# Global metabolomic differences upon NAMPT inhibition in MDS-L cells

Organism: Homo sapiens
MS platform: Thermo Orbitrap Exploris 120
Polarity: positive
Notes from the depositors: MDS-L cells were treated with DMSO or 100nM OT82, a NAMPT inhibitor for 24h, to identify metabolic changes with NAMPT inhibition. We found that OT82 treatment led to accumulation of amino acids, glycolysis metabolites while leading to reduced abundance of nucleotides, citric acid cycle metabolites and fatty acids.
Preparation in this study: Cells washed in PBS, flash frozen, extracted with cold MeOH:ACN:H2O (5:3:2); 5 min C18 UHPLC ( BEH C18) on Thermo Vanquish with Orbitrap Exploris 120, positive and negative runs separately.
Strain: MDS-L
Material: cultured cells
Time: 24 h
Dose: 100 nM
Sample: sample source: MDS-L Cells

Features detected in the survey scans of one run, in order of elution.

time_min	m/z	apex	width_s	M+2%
0.73	118.050	5.0e4	9	-
0.73	452.662	4.7e4	3	-
0.73	114.073	4.5e4	2	-
0.73	125.986	4.4e4	1	-
0.73	738.605	4.4e4	1	-
0.73	908.441	3.1e4	2	-
0.73	690.600	4.2e4	3	-
0.74	622.544	8.6e4	4	-
0.74	187.126	7.5e4	65	-
0.74	448.716	5.6e4	5	-
0.74	276.789	5.4e4	2	-
0.74	100.040	5.3e4	64	-
0.74	558.640	4.8e4	3	-
0.74	682.500	4.6e4	3	-
0.74	566.582	9.4e4	4	-
0.74	624.541	8.9e4	3	-
0.74	590.657	7.6e4	4	-
0.74	704.529	7.4e4	4	-
0.74	718.573	7.1e4	5	-
0.74	722.487	5.9e4	3	-
0.74	498.684	5.5e4	3	-
0.74	510.621	5.4e4	4	-
0.74	680.502	5.1e4	3	-
0.74	500.682	4.9e4	3	-
0.74	872.511	4.7e4	2	-
0.75	486.659	2.1e5	4	-
0.75	662.531	8.8e4	3	-
0.75	706.526	8.5e4	5	-
0.75	686.558	8.0e4	3	-
0.75	712.582	7.3e4	5	-
0.75	708.523	6.9e4	5	-
0.75	724.484	6.4e4	3	-
0.75	586.615	6.0e4	4	-
0.75	784.487	5.4e4	3	-
0.75	754.550	4.7e4	2	-
0.75	610.612	4.4e4	2	-
0.75	868.422	3.6e4	2	-
0.75	548.611	3.5e5	4	-
0.75	550.608	2.6e5	4	-
0.75	552.605	1.7e5	4	-
0.75	666.526	1.6e5	3	-
0.75	564.585	1.2e5	3	-
0.75	750.507	9.5e4	3	-
0.75	844.443	9.3e4	3	-
0.75	668.523	9.2e4	4	-
0.75	784.440	8.3e4	2	-
0.75	562.588	7.9e4	4	-
0.75	520.670	7.3e4	5	-
0.75	602.576	7.2e4	3	-
0.75	334.748	7.1e4	4	-
0.75	752.553	6.8e4	3	-
0.75	810.511	6.8e4	4	-
0.75	620.547	6.2e4	3	-
0.75	840.449	6.0e4	2	-
0.75	726.481	5.8e4	3	-
0.75	568.579	5.7e4	2	-
0.75	502.633	5.6e4	3	-
0.75	864.428	5.6e4	2	-
0.75	786.485	5.2e4	3	-
0.75	612.561	4.8e4	2	-
0.75	496.644	4.8e4	2	-
0.75	608.615	4.5e4	4	-
0.75	764.485	4.3e4	1	-
0.75	670.520	4.2e4	2	-
0.75	626.538	3.9e4	2	-
0.75	606.570	2.7e5	3	-
0.75	782.442	9.7e4	3	-
0.75	746.514	9.2e4	4	-
0.75	906.444	8.5e4	3	-
0.75	452.709	6.4e4	4	-
0.75	462.712	4.7e4	3	-
0.75	324.735	3.4e4	2	-
0.76	544.617	9.9e4	4	-
0.76	780.446	8.2e4	3	-
0.76	846.440	6.1e4	4	-
0.76	904.446	5.8e4	4	-
0.76	812.509	5.6e4	5	-
0.76	752.505	5.1e4	3	-
0.76	778.449	5.0e4	2	-
0.76	550.656	4.2e4	4	-
0.76	178.086	4.1e4	63	-
0.76	271.965	3.6e4	3	-
0.76	408.717	3.3e4	2	-
0.76	696.591	5.1e4	4	-
0.76	207.972	4.7e4	2	-
0.76	159.113	3.9e4	62	-
0.76	382.694	3.8e4	2	-
0.77	604.748	4.2e4	2	-
0.77	169.986	4.0e4	2	-
0.77	554.679	3.1e4	1	-
0.77	285.996	4.8e4	1	-
0.77	292.800	3.8e4	2	-
0.77	179.064	3.2e4	2	-
0.78	142.026	5.6e4	5	-
0.78	101.079	3.8e4	7	-
0.78	311.983	4.5e4	3	-
0.78	169.058	4.0e4	4	-
0.79	175.090	8.5e4	66	-
0.79	702.725	6.2e4	2	-
0.79	290.803	5.1e4	5	-
